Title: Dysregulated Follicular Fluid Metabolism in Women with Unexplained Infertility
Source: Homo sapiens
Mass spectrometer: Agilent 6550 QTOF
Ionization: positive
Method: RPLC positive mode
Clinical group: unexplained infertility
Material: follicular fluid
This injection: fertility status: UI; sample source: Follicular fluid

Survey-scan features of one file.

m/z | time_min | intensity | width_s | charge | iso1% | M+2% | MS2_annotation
420.1168 | 1.37 | 2.1e4 | 16 | - | - | - |
130.0490 | 1.37 | 2.0e4 | 27 | - | - | - |
114.0660 | 1.42 | 2.3e6 | 14 | 1 | 4 | - |
227.1235 | 1.42 | 4.2e4 | 14 | - | - | - | C8H15N6O2+
160.0344 | 1.42 | 3.9e4 | 11 | 1 | 7 | - |
176.0647 | 1.42 | 3.8e4 | 14 | 1 | 9 | - |
291.0697 | 1.42 | 3.2e4 | 17 | 1 | 17 | - |
276.1428 | 1.42 | 2.1e4 | 17 | - | - | - |
116.0702 | 1.49 | 9.6e5 | 14 | 1 | 6 | 4 |
160.0962 | 1.49 | 3.0e5 | 11 | 1 | 7 | - |
132.1013 | 1.49 | 1.9e5 | 17 | 1 | 7 | - |
188.0692 | 1.49 | 1.7e5 | 21 | 1 | 11 | - |
269.0885 | 1.49 | 1.5e5 | 17 | 1 | 14 | - |
188.1746 | 1.49 | 8.8e4 | 17 | 1 | 10 | - |
210.0487 | 1.49 | 4.8e4 | 14 | 1 | 13 | - |
362.1687 | 1.49 | 3.8e4 | 14 | 1 | 21 | - |
378.1999 | 1.49 | 2.1e4 | 14 | 1 | 22 | - |
171.1481 | 1.49 | 2.0e4 | 17 | 1 | 12 | - |
104.0698 | 1.49 | 2.0e4 | 11 | - | - | - |
120.0805 | 1.55 | 1.3e6 | 17 | 1 | 7 | - | C8H10N+
166.0854 | 1.55 | 4.4e5 | 17 | 1 | 10 | - | C9H11NO2 [M+H]+
103.0539 | 1.55 | 1.7e5 | 17 | 1 | 9 | - |
247.1062 | 1.55 | 1.3e5 | 20 | 1 | 14 | - | N-Acetyltryptophan, C13H14N2O3 [M+H]+
159.0905 | 1.55 | 8.3e4 | 20 | - | - | - |
201.1008 | 1.55 | 6.5e4 | 20 | 1 | 15 | 2 | C12H13N2O+
130.0643 | 1.55 | 6.1e4 | 20 | 1 | 9 | - | C9H8N+
202.0463 | 1.55 | 5.5e4 | 14 | - | - | - |
170.0914 | 1.55 | 4.4e4 | 20 | - | - | - |
205.0957 | 1.55 | 3.1e4 | 26 | 1 | 13 | - | C11H13N2O2+
186.1110 | 1.55 | 2.9e4 | 11 | - | - | - |
229.0957 | 1.55 | 2.2e4 | 20 | 1 | 26 | - |
146.0589 | 1.55 | 2.1e4 | 26 | - | - | - |
144.0798 | 1.55 | 2.0e4 | 21 | 1 | 11 | - |
224.0279 | 1.55 | 1.8e4 | 17 | 1 | 12 | 14 |
124.0861 | 1.55 | 1.7e4 | 20 | - | - | - |
105.0328 | 1.61 | 7.0e4 | 16 | 1 | 6 | - |
162.1121 | 1.75 | 3.8e6 | 17 | 1 | 6 | 1 | C7H16NO3+
120.0436 | 1.75 | 1.4e5 | 17 | 1 | 8 | - |
181.0708 | 1.75 | 1.1e5 | 21 | 1 | 8 | - | C7H9N4O2+
138.0543 | 1.75 | 8.4e4 | 17 | 1 | 7 | - | C7H8NO2+
231.0824 | 1.75 | 1.9e4 | 14 | - | - | - |
208.1531 | 1.75 | 1.8e4 | 25 | 1 | 9 | - |
102.0909 | 1.75 | 1.8e4 | 17 | - | - | - |
130.0855 | 1.83 | 2.2e5 | 18 | 1 | 7 | - |
173.0771 | 1.83 | 2.4e4 | 14 | - | - | - |
158.1529 | 1.90 | 4.0e4 | 17 | - | - | - |
203.1489 | 1.90 | 2.0e4 | 17 | 1 | 9 | - |
118.0860 | 1.96 | 5.8e6 | 15 | 1 | 5 | - |
235.1643 | 1.96 | 2.2e5 | 25 | - | - | - | C10H23N2O4+
140.0677 | 1.96 | 1.0e5 | 15 | 1 | 5 | - |
104.1068 | 2.09 | 3.0e6 | 17 | 1 | 4 | - |
258.1090 | 2.09 | 2.0e5 | 12 | 1 | 8 | 2 | Glycero-3-phosphocholine, C8H20NO6P [M+H]+
221.1846 | 2.09 | 7.6e4 | 12 | 1 | 10 | - |
280.0904 | 2.09 | 2.6e4 | 14 | - | - | - | C8H20NO6P [M+Na]+
139.0723 | 2.26 | 2.3e4 | 21 | - | - | - |
195.0864 | 2.36 | 9.6e4 | 25 | 1 | 10 | 1 |
162.1117 | 2.36 | 4.3e4 | 29 | 1 | 9 | - | C7H16NO3+
187.0932 | 2.44 | 3.9e4 | 20 | - | - | - |
217.1534 | 2.44 | 1.7e4 | 15 | - | - | - | C10H21N2O3+
146.1172 | 2.48 | 6.4e5 | 16 | 1 | 7 | - |
130.0643 | 2.56 | 2.5e4 | 33 | 1 | 14 | - | C9H8N+
189.1585 | 2.64 | 7.6e4 | 16 | 1 | 9 | - |
248.1477 | 2.64 | 3.9e4 | 16 | 1 | 10 | - |
146.0800 | 2.64 | 2.4e4 | 16 | - | - | - |
204.1224 | 2.80 | 3.0e6 | 16 | 1 | 9 | 1 | C9H18NO4+
145.0489 | 2.80 | 3.4e4 | 19 | - | - | - |
275.1086 | 2.80 | 2.4e4 | 24 | 1 | 10 | - |
201.0720 | 2.80 | 2.0e4 | 23 | 1 | 7 | - |
217.1035 | 2.95 | 1.4e5 | 17 | 1 | 9 | 1 |
143.1172 | 2.95 | 4.7e4 | 19 | - | - | - |
197.1248 | 2.95 | 3.2e4 | 16 | 1 | 11 | - |
139.1108 | 3.01 | 1.5e5 | 19 | 1 | 9 | 1 |
197.1134 | 3.01 | 3.8e4 | 13 | 1 | 12 | - |
195.1206 | 3.01 | 2.7e4 | 13 | 1 | 9 | - |
293.2423 | 3.06 | 2.5e5 | 36 | 1 | 15 | 2 |
165.0300 | 3.06 | 2.6e4 | 16 | 1 | 8 | - |
188.0699 | 3.12 | 5.3e5 | 13 | 1 | 11 | - |
247.1434 | 3.12 | 5.3e5 | 13 | 1 | 14 | 1 | C14H19N2O2+
302.1950 | 3.12 | 1.9e5 | 19 | 1 | 14 | 2 | C15H28NO5+
118.0645 | 3.12 | 8.4e4 | 13 | 1 | 10 | - |
144.0797 | 3.12 | 7.6e4 | 16 | 1 | 11 | - |
146.0590 | 3.12 | 6.3e4 | 16 | 1 | 9 | - |
170.0592 | 3.12 | 2.3e4 | 16 | 1 | 12 | - |
117.0571 | 3.12 | 1.9e4 | 19 | - | - | - |
143.0721 | 3.12 | 1.7e4 | 13 | - | - | - |
390.2364 | 3.16 | 3.5e4 | 16 | 1 | 21 | 3 |
144.1015 | 3.22 | 4.5e6 | 15 | 1 | 7 | - | C7H14NO2+
287.1953 | 3.22 | 1.2e5 | 12 | 1 | 13 | - |
160.1323 | 3.37 | 8.2e4 | 33 | 1 | 8 | 1 | C8H18NO2+
202.1794 | 3.41 | 1.4e6 | 17 | 1 | 11 | 1 |
102.0909 | 3.41 | 3.1e4 | 20 | 1 | 5 | - |
230.1849 | 3.60 | 1.9e4 | 23 | 1 | 12 | - |
112.0750 | 3.62 | 1.7e4 | 23 | - | - | - |
217.1036 | 3.80 | 2.9e4 | 22 | 1 | 11 | 3 |
130.0644 | 3.85 | 2.1e4 | 64 | - | - | - |
211.1428 | 3.92 | 2.2e4 | 39 | 1 | 13 | - |
218.1381 | 3.98 | 3.6e5 | 14 | 1 | 10 | 1 |
215.0879 | 3.98 | 2.8e4 | 18 | 1 | 10 | - |
231.1192 | 4.09 | 1.6e5 | 14 | 1 | 9 | 2 |
209.1368 | 4.09 | 1.7e4 | 14 | - | - | - |
100.0753 | 4.14 | 3.7e5 | 16 | 1 | 5 | - |
118.0857 | 4.14 | 1.3e5 | 65 | - | - | - |
139.1108 | 4.14 | 4.5e4 | 20 | 1 | 12 | - |
360.2000 | 4.21 | 4.3e4 | 16 | 1 | 17 | 4 | C17H30NO7+
319.1348 | 4.21 | 2.7e4 | 16 | - | - | - |
229.1540 | 4.29 | 1.6e6 | 18 | 1 | 11 | - | C11H21N2O3+
227.1747 | 4.29 | 2.4e5 | 18 | 1 | 12 | - | C12H23N2O2+
160.1324 | 4.29 | 8.2e4 | 18 | 1 | 9 | - |
245.0986 | 4.29 | 4.4e4 | 14 | 1 | 10 | - |
105.0363 | 4.29 | 4.0e4 | 18 | - | - | - |
249.1559 | 4.29 | 2.2e4 | 18 | 1 | 15 | - |
402.2099 | 4.29 | 1.7e4 | 26 | 1 | 20 | - | C19H32NO8+
261.1297 | 4.35 | 1.8e5 | 18 | 1 | 10 | 3 |
239.1478 | 4.35 | 5.9e4 | 18 | 1 | 11 | 3 |
346.2207 | 4.44 | 3.7e4 | 22 | 1 | 18 | - | C17H32NO6+
208.1323 | 4.44 | 1.6e4 | 17 | - | - | - |
232.1532 | 4.51 | 1.7e5 | 21 | 1 | 12 | 1 | C11H22NO4+
179.1034 | 4.51 | 7.3e4 | 18 | - | - | - |
194.1168 | 4.51 | 2.1e4 | 55 | - | - | - | C11H16NO2+
245.1346 | 4.57 | 1.1e5 | 17 | 1 | 9 | - |
363.2147 | 4.57 | 4.5e4 | 29 | 1 | 21 | - | C21H31O5+
114.0910 | 4.65 | 2.0e6 | 17 | 1 | 6 | - |
259.1138 | 4.65 | 5.0e4 | 17 | 1 | 11 | - |
272.1841 | 4.65 | 4.0e4 | 17 | - | - | - |
102.0909 | 4.65 | 1.9e4 | 21 | - | - | - |
158.1171 | 4.73 | 5.4e6 | 17 | 1 | 8 | - | C8H16NO2+
275.1452 | 4.73 | 1.4e5 | 16 | 1 | 11 | - |
109.1008 | 4.73 | 5.6e4 | 21 | 1 | 8 | - |
315.2266 | 4.73 | 2.7e4 | 13 | - | - | - |
100.0752 | 4.79 | 2.7e5 | 16 | 1 | 5 | - |
253.1636 | 4.79 | 2.8e4 | 13 | - | - | - |
266.1374 | 4.79 | 2.5e4 | 21 | - | - | - |
363.1609 | 4.79 | 2.0e4 | 16 | - | - | - |
246.2047 | 4.86 | 8.0e4 | 27 | 1 | 15 | - |
289.1243 | 4.86 | 5.0e4 | 16 | 1 | 11 | - |
174.1478 | 4.86 | 2.1e4 | 19 | - | - | - |
259.1500 | 4.86 | 2.0e4 | 16 | - | - | - |
185.1278 | 4.92 | 1.2e6 | 15 | 1 | 8 | - |
126.0911 | 4.92 | 5.2e5 | 15 | 1 | 7 | - |
125.1066 | 4.92 | 1.5e5 | 15 | - | - | - |
149.0228 | 4.92 | 1.5e5 | 27 | 1 | 8 | - |
305.1558 | 4.92 | 1.4e5 | 15 | 1 | 12 | - |
207.1094 | 4.92 | 1.3e5 | 15 | 1 | 10 | - |
283.1737 | 4.92 | 1.0e5 | 15 | - | - | - |
141.0901 | 4.92 | 6.4e4 | 15 | - | - | - |
143.1172 | 4.92 | 5.2e4 | 15 | - | - | - |
177.0534 | 4.92 | 5.0e4 | 27 | 1 | 12 | - |
123.0797 | 4.92 | 4.0e4 | 45 | 1 | 9 | - |
245.0772 | 4.92 | 3.0e4 | 27 | 1 | 15 | - |
237.1458 | 4.92 | 2.8e4 | 34 | 1 | 15 | - |
165.0881 | 4.92 | 1.9e4 | 20 | - | - | - |
273.1294 | 4.92 | 1.8e4 | 19 | 1 | 13 | - |
241.1535 | 5.00 | 2.8e5 | 16 | 1 | 11 | 1 |
102.1271 | 5.00 | 1.9e5 | 16 | 1 | 6 | - |
246.1690 | 5.00 | 1.3e5 | 16 | 1 | 12 | - |
178.0852 | 5.00 | 1.8e4 | 19 | - | - | - |
316.2110 | 5.05 | 7.6e5 | 19 | 1 | 16 | 2 | C16H30NO5+
289.1606 | 5.05 | 1.0e5 | 15 | 1 | 12 | - |
267.1786 | 5.05 | 3.1e4 | 15 | 1 | 15 | - |
195.1367 | 5.05 | 2.6e4 | 34 | 1 | 17 | - |
361.1989 | 5.05 | 2.0e4 | 23 | 1 | 22 | - |
303.1400 | 5.12 | 5.2e4 | 15 | 1 | 12 | - |
255.1593 | 5.12 | 3.3e4 | 15 | - | - | - |
333.1024 | 5.12 | 2.6e4 | 49 | 1 | 20 | - |
227.1745 | 5.12 | 2.5e4 | 15 | 1 | 14 | - |
125.0961 | 5.12 | 2.3e4 | 31 | - | - | - |
117.0904 | 5.12 | 2.0e4 | 578 | - | - | - |
273.1669 | 5.12 | 1.7e4 | 15 | - | - | - |
130.1584 | 5.18 | 9.7e4 | 16 | 1 | 9 | - |
319.1713 | 5.18 | 5.0e4 | 26 | 1 | 15 | - |
297.1896 | 5.18 | 3.7e4 | 11 | 1 | 17 | - |
166.0857 | 5.18 | 1.9e4 | 16 | - | - | - |
407.1868 | 5.18 | 1.8e4 | 16 | - | - | - |
416.2261 | 5.24 | 1.5e5 | 14 | 1 | 21 | - | C20H34NO8+
304.2101 | 5.24 | 1.3e5 | 11 | 1 | 28 | 5 |
111.0438 | 5.24 | 1.1e5 | 427 | - | - | - |
221.1685 | 5.24 | 3.8e4 | 14 | 2 | 27 | - |
441.3293 | 5.24 | 2.9e4 | 14 | 1 | 27 | - |
121.1007 | 5.24 | 2.1e4 | 29 | - | - | - |
149.0952 | 5.24 | 2.0e4 | 18 | - | - | - |
123.1161 | 5.24 | 1.7e4 | 51 | - | - | - |
167.1058 | 5.24 | 1.6e4 | 41 | - | - | - |
218.2104 | 5.31 | 7.1e4 | 15 | - | - | - | C12H28NO2+
139.1108 | 5.31 | 4.6e4 | 34 | 1 | 12 | - |
195.1004 | 5.31 | 3.4e4 | 36 | 1 | 14 | - | C11H15O3+
167.0693 | 5.31 | 3.0e4 | 32 | 1 | 13 | - |
209.0588 | 5.31 | 1.6e4 | 18 | 1 | 16 | - |
260.1842 | 5.36 | 1.2e5 | 14 | 1 | 13 | - |
327.1997 | 5.36 | 9.8e4 | 14 | 1 | 17 | 4 |
349.1816 | 5.36 | 8.7e4 | 14 | 1 | 15 | 2 |
432.2366 | 5.43 | 1.9e6 | 32 | 1 | 24 | 3 | C24H34NO6+
387.1792 | 5.43 | 1.0e6 | 28 | 1 | 24 | 3 |
105.0693 | 5.43 | 2.8e5 | 28 | 1 | 7 | - |
231.1693 | 5.43 | 1.9e5 | 14 | 1 | 12 | - |
310.1998 | 5.43 | 1.5e5 | 14 | - | - | - |
409.1602 | 5.43 | 1.2e5 | 28 | 1 | 20 | 3 |
404.2048 | 5.43 | 1.2e5 | 28 | 1 | 23 | 4 | C22H30NO6+
418.2205 | 5.43 | 9.8e4 | 28 | 1 | 24 | 4 |
300.2153 | 5.43 | 8.1e4 | 14 | 1 | 16 | - |
311.2031 | 5.43 | 5.8e4 | 18 | - | - | - |
333.1864 | 5.43 | 4.5e4 | 14 | 1 | 14 | - |
121.0639 | 5.43 | 3.0e4 | 32 | 1 | 9 | - |
267.1213 | 5.43 | 2.9e4 | 28 | 1 | 16 | - |
458.2325 | 5.43 | 2.7e4 | 32 | 1 | 24 | - |
134.0628 | 5.43 | 2.1e4 | 14 | - | - | - |
178.1215 | 5.43 | 1.6e4 | 36 | - | - | - |
308.1840 | 5.48 | 1.7e5 | 17 | 1 | 18 | - | C17H26NO4+
446.2531 | 5.48 | 2.6e4 | 21 | 1 | 17 | - |
251.1265 | 5.48 | 2.4e4 | 32 | 1 | 17 | - |
347.1658 | 5.48 | 2.2e4 | 18 | 1 | 15 | - |
425.1336 | 5.48 | 2.0e4 | 28 | 1 | 24 | 10 |
197.1525 | 5.48 | 1.7e4 | 18 | 1 | 15 | - |
301.1633 | 5.48 | 1.6e4 | 25 | - | - | - |
238.0985 | 5.55 | 8.8e5 | 14 | 1 | 14 | 32 | C13H16ClNO [M+H]+
340.2584 | 5.55 | 5.8e5 | 14 | 1 | 19 | - | C18H34N3O3+
125.0148 | 5.55 | 2.1e5 | 14 | 1 | 6 | 26 |
362.2399 | 5.55 | 1.7e5 | 14 | 1 | 18 | - |
207.0558 | 5.55 | 6.7e4 | 14 | - | - | - | C12H12ClO+
385.3151 | 5.55 | 6.2e4 | 14 | 1 | 25 | - |
220.0876 | 5.55 | 5.8e4 | 14 | - | - | - |
624.2687 | 5.55 | 4.5e4 | 14 | 1 | 37 | - |
322.2472 | 5.55 | 3.9e4 | 14 | 1 | 20 | - |
312.2148 | 5.55 | 3.4e4 | 24 | - | - | - |
179.0616 | 5.55 | 2.5e4 | 14 | - | - | - |
209.0541 | 5.55 | 2.4e4 | 10 | - | - | - |
363.1970 | 5.55 | 2.1e4 | 17 | 1 | 20 | - |
325.2200 | 5.55 | 2.0e4 | 14 | - | - | - |
128.0615 | 5.55 | 1.9e4 | 21 | - | - | - |
341.2152 | 5.55 | 1.8e4 | 14 | 1 | 32 | - |
222.0854 | 5.55 | 1.6e4 | 14 | - | - | - |
485.3566 | 5.61 | 3.2e5 | 14 | 1 | 24 | 4 | C26H49N2O6+
521.3327 | 5.61 | 1.3e5 | 14 | 1 | 24 | 29 |
243.1818 | 5.61 | 1.1e5 | 14 | 2 | 29 | - |
332.2406 | 5.61 | 4.4e4 | 17 | 1 | 20 | 41 |
302.1950 | 5.61 | 1.8e4 | 21 | - | - | - |
286.2154 | 5.65 | 2.1e6 | 17 | 1 | 20 | 15 |
371.2255 | 5.65 | 1.0e5 | 10 | 1 | 18 | - |
393.2082 | 5.65 | 7.2e4 | 14 | 1 | 17 | - |
218.1528 | 5.65 | 6.1e4 | 17 | - | - | - |
388.2532 | 5.65 | 6.1e4 | 14 | 1 | 18 | - |
246.2412 | 5.65 | 4.6e4 | 21 | 1 | 16 | - |
248.2204 | 5.65 | 2.9e4 | 14 | - | - | - |
311.1853 | 5.65 | 2.0e4 | 17 | 1 | 19 | - |
115.0538 | 5.65 | 2.0e4 | 24 | - | - | - |
165.1263 | 5.65 | 1.6e4 | 21 | 1 | 16 | - |
585.3712 | 5.71 | 6.9e4 | 14 | 1 | 31 | - |
271.2039 | 5.71 | 4.5e4 | 62 | 1 | 22 | - | C19H27O+
219.1728 | 5.71 | 2.7e4 | 17 | 1 | 17 | - |
355.2302 | 5.71 | 2.3e4 | 14 | - | - | - |
377.2132 | 5.71 | 2.3e4 | 14 | 1 | 21 | - |
225.0898 | 5.71 | 2.1e4 | 21 | 1 | 17 | - |
181.1211 | 5.71 | 2.1e4 | 32 | 1 | 12 | - |
302.2309 | 5.77 | 7.5e4 | 14 | 1 | 17 | - |
257.1846 | 5.77 | 2.6e4 | 21 | 1 | 15 | - |
323.2045 | 5.77 | 2.2e4 | 21 | - | - | - |
345.1871 | 5.77 | 2.0e4 | 14 | 1 | 19 | - |
359.2018 | 5.77 | 1.9e4 | 21 | 1 | 18 | - |
275.1985 | 5.77 | 1.7e4 | 22 | 1 | 22 | - |
177.0874 | 5.77 | 1.6e4 | 21 | - | - | - |
314.2312 | 5.83 | 2.9e5 | 18 | 1 | 19 | - |
122.0959 | 5.83 | 4.6e4 | 18 | - | - | - |
391.2276 | 5.83 | 2.2e4 | 15 | - | - | - |
613.3476 | 5.83 | 2.1e4 | 25 | 1 | 40 | 36 |
179.1418 | 5.83 | 1.7e4 | 22 | - | - | - |
369.2462 | 5.83 | 1.6e4 | 15 | 1 | 30 | - |
158.1532 | 5.89 | 4.9e5 | 18 | 1 | 9 | - |
294.1585 | 5.89 | 9.8e4 | 18 | 1 | 18 | - | ondansetron, C18H19N3O [M+H]+
430.2415 | 5.89 | 3.4e4 | 15 | 1 | 24 | - |
376.2596 | 5.96 | 1.1e7 | 31 | 1 | 33 | 4 |
751.5093 | 5.96 | 9.0e5 | 18 | 1 | 48 | 11 |
393.2846 | 5.96 | 8.5e5 | 25 | 1 | 22 | 3 | C21H37N4O3+
398.2398 | 5.96 | 6.1e5 | 28 | 1 | 22 | 3 |
773.4905 | 5.96 | 3.2e5 | 21 | 1 | 44 | 10 |
407.2994 | 5.96 | 1.7e5 | 25 | 1 | 22 | 3 |
415.2514 | 5.96 | 9.0e4 | 11 | - | - | - |
432.2772 | 5.96 | 7.2e4 | 11 | - | - | - |
437.2330 | 5.96 | 7.2e4 | 11 | 1 | 19 | - |
768.5336 | 5.96 | 4.8e4 | 21 | 1 | 43 | 11 |
292.1999 | 5.96 | 3.6e4 | 28 | 1 | 26 | - |
582.8555 | 5.96 | 1.9e4 | 18 | 2 | 76 | - |
130.1581 | 5.96 | 1.7e4 | 15 | - | - | - |
395.2309 | 5.96 | 1.6e4 | 25 | 2 | 47 | - |
421.3156 | 6.02 | 4.5e6 | 28 | 1 | 24 | 3 |
347.2190 | 6.02 | 2.1e4 | 52 | - | - | - |
367.2664 | 6.02 | 1.6e4 | 14 | 1 | 23 | - |
435.3300 | 6.08 | 5.7e4 | 31 | 1 | 28 | 5 | C24H43N4O3+
367.2302 | 6.08 | 2.2e4 | 14 | - | - | - |
534.3085 | 6.08 | 1.6e4 | 14 | - | - | - |
279.0920 | 6.13 | 2.8e5 | 20 | 1 | 17 | - |
142.1580 | 6.13 | 9.4e4 | 20 | 1 | 9 | - |
453.3410 | 6.19 | 2.2e5 | 13 | 1 | 24 | 4 | C24H45N4O4+
316.2464 | 6.19 | 2.1e5 | 24 | 1 | 17 | - | C17H34NO4+
475.3224 | 6.19 | 1.5e5 | 13 | - | - | - |
599.3861 | 6.19 | 3.3e4 | 16 | 1 | 31 | - |
328.2459 | 6.19 | 2.9e4 | 24 | 1 | 24 | - |
498.3976 | 6.19 | 2.5e4 | 13 | 1 | 30 | - |
459.2774 | 6.24 | 1.0e5 | 13 | - | - | - |
481.2588 | 6.24 | 5.5e4 | 13 | - | - | - |
410.2176 | 6.24 | 3.9e4 | 23 | 1 | 24 | 34 |
340.2480 | 6.24 | 1.9e4 | 30 | 1 | 24 | - |
228.2308 | 6.24 | 1.6e4 | 20 | 1 | 15 | - |
504.3341 | 6.24 | 1.6e4 | 13 | 1 | 29 | - |
331.2254 | 6.29 | 2.0e6 | 26 | 1 | 21 | - | C21H31O3+
287.1995 | 6.29 | 3.8e5 | 20 | 1 | 19 | - | C19H27O2+
333.2379 | 6.29 | 9.9e4 | 27 | 1 | 18 | 3 |
313.2144 | 6.29 | 4.3e4 | 30 | - | - | - |
353.2066 | 6.29 | 4.2e4 | 26 | 1 | 23 | - |
471.3047 | 6.29 | 1.8e4 | 23 | - | - | - |
138.0903 | 6.29 | 1.6e4 | 13 | - | - | - |
289.2142 | 6.35 | 8.8e4 | 26 | 1 | 18 | - | C19H29O2+
433.2421 | 6.35 | 3.9e4 | 45 | - | - | - |
428.2815 | 6.35 | 2.6e4 | 16 | 1 | 23 | - |
384.7700 | 6.35 | 2.2e4 | 20 | 2 | 62 | - |
288.1575 | 6.41 | 4.7e4 | 26 | 1 | 19 | - |
437.1906 | 6.46 | 4.0e4 | 32 | 1 | 27 | - |
392.2521 | 6.46 | 4.0e4 | 29 | - | - | - |
207.1731 | 6.46 | 2.6e4 | 32 | 1 | 16 | - |
486.2634 | 6.46 | 2.0e4 | 32 | 1 | 30 | - |
330.2615 | 6.46 | 1.7e4 | 29 | - | - | - |
437.3093 | 6.46 | 1.6e4 | 29 | - | - | - |
460.2675 | 6.51 | 1.2e6 | 29 | 1 | 28 | 4 |
415.2099 | 6.51 | 4.8e5 | 32 | 1 | 25 | 4 |
274.2726 | 6.51 | 1.8e5 | 29 | 1 | 15 | 2 | C16H36NO2+
119.0850 | 6.51 | 1.3e5 | 32 | 1 | 11 | - |
503.3030 | 6.51 | 8.4e4 | 13 | - | - | - |
326.0837 | 6.51 | 7.6e4 | 19 | 1 | 20 | 32 | C18H14ClFN3+
520.3294 | 6.51 | 6.6e4 | 13 | 1 | 25 | - |
235.1677 | 6.51 | 6.3e4 | 35 | 1 | 18 | - |
446.2512 | 6.51 | 4.6e4 | 32 | 1 | 27 | - |
525.2848 | 6.51 | 4.3e4 | 13 | - | - | - |
358.2561 | 6.51 | 3.4e4 | 23 | 1 | 20 | - |
566.4241 | 6.57 | 9.3e4 | 16 | 1 | 32 | - |
588.4059 | 6.57 | 5.9e4 | 16 | 1 | 30 | - |
399.3230 | 6.57 | 2.9e4 | 29 | 1 | 31 | - |
472.3082 | 6.57 | 2.9e4 | 13 | - | - | - |
455.2810 | 6.57 | 2.2e4 | 16 | - | - | - |
286.1425 | 6.62 | 3.4e5 | 28 | 1 | 16 | - | C17H20NO3+
432.2406 | 6.62 | 1.3e5 | 48 | - | - | - | C24H34NO6+
360.3078 | 6.62 | 1.3e5 | 25 | 1 | 20 | - |
387.1897 | 6.62 | 9.8e4 | 28 | 1 | 21 | 3 |
342.2623 | 6.62 | 8.0e4 | 35 | 1 | 19 | - |
448.2302 | 6.62 | 2.7e4 | 52 | - | - | - |
139.1223 | 6.67 | 2.3e5 | 18 | 1 | 8 | - |
329.2098 | 6.67 | 5.4e4 | 28 | 1 | 25 | - | C21H29O3+
249.1834 | 6.67 | 3.4e4 | 31 | 1 | 18 | - | C16H25O2+
416.3140 | 6.67 | 2.7e4 | 15 | 1 | 25 | - |
337.2326 | 6.73 | 6.1e4 | 29 | 1 | 19 | - |
564.3554 | 6.73 | 4.9e4 | 12 | 1 | 24 | - |
547.3292 | 6.73 | 4.4e4 | 9 | - | - | - |
569.3109 | 6.73 | 2.7e4 | 9 | - | - | - |
209.1888 | 6.73 | 1.8e4 | 47 | 1 | 20 | - |
191.1785 | 6.78 | 1.0e5 | 44 | 1 | 15 | - |
516.3347 | 6.78 | 2.1e4 | 13 | - | - | - |
135.1161 | 6.83 | 5.0e4 | 47 | 1 | 13 | - |
404.3352 | 6.88 | 2.7e5 | 31 | 1 | 21 | 3 |
151.0961 | 6.88 | 2.8e4 | 36 | 1 | 6 | - |
390.3187 | 6.88 | 1.7e4 | 31 | 1 | 23 | - |
317.2445 | 6.93 | 4.7e5 | 35 | 1 | 17 | 2 |
381.2595 | 6.93 | 3.1e5 | 27 | 1 | 20 | 3 |
341.2664 | 6.93 | 4.0e4 | 31 | - | - | - |
153.1371 | 6.93 | 2.9e4 | 16 | - | - | - |
608.3814 | 6.93 | 2.9e4 | 12 | - | - | - |
115.0537 | 6.93 | 2.4e4 | 139 | - | - | - |
591.3548 | 6.93 | 1.9e4 | 9 | - | - | - |
253.2138 | 6.93 | 1.8e4 | 45 | 1 | 19 | 102 |
613.3371 | 6.93 | 1.7e4 | 12 | - | - | - |
337.2124 | 7.00 | 1.1e5 | 35 | 1 | 23 | - |
360.2880 | 7.00 | 8.7e4 | 97 | 1 | 24 | - |
299.2352 | 7.00 | 5.4e4 | 35 | 1 | 21 | - |
128.0614 | 7.00 | 1.9e4 | 106 | - | - | - |
281.2247 | 7.00 | 1.8e4 | 39 | 1 | 21 | - |
315.2313 | 7.04 | 7.7e6 | 47 | 1 | 23 | - | C21H31O2+
297.2202 | 7.04 | 1.0e5 | 42 | 1 | 20 | - |
368.2774 | 7.04 | 8.0e4 | 39 | 1 | 22 | - |
629.4527 | 7.04 | 4.6e4 | 29 | 1 | 44 | 18 | C42H61O4+
109.0644 | 7.04 | 3.4e4 | 55 | 1 | 9 | - |
356.2772 | 7.04 | 1.6e4 | 84 | - | - | - |
344.2774 | 7.09 | 6.5e4 | 39 | 1 | 20 | - |
652.4069 | 7.14 | 1.9e4 | 11 | - | - | - |
149.0230 | 7.19 | 1.2e6 | 37 | 1 | 7 | 1 | C8H5O3+
301.1401 | 7.19 | 6.9e5 | 37 | 1 | 17 | 2 |
279.1580 | 7.19 | 4.8e5 | 37 | 1 | 15 | 2 |
205.0851 | 7.19 | 2.2e5 | 37 | 1 | 12 | 1 | C12H13O3+
121.0280 | 7.19 | 1.2e5 | 37 | 1 | 8 | - |
425.2849 | 7.19 | 9.5e4 | 29 | 1 | 21 | - |
579.2895 | 7.19 | 8.9e4 | 29 | 1 | 34 | 7 |
420.3294 | 7.19 | 5.6e4 | 29 | - | - | - |
163.0378 | 7.19 | 3.8e4 | 37 | 1 | 9 | - |
195.1212 | 7.19 | 1.7e4 | 37 | 1 | 12 | - |
324.2156 | 7.27 | 3.9e5 | 40 | 1 | 18 | 2 | C18H30NO4+
609.2783 | 7.27 | 3.5e5 | 37 | 1 | 31 | 6 | C33H41N2O9+
448.3601 | 7.27 | 7.4e4 | 34 | 1 | 27 | 5 |
153.0545 | 7.27 | 1.7e4 | 37 | 1 | 11 | - |
512.3312 | 7.47 | 3.4e4 | 37 | 1 | 26 | 8 |
478.3862 | 7.56 | 1.1e5 | 41 | 1 | 28 | 8 |
414.2989 | 7.56 | 9.5e4 | 32 | - | - | - |
432.3114 | 7.56 | 4.7e4 | 40 | - | - | - |
472.3021 | 7.56 | 1.9e4 | 30 | - | - | - |
345.2398 | 7.56 | 1.7e4 | 36 | 1 | 30 | - |
455.3103 | 7.60 | 6.1e4 | 63 | 1 | 29 | - |
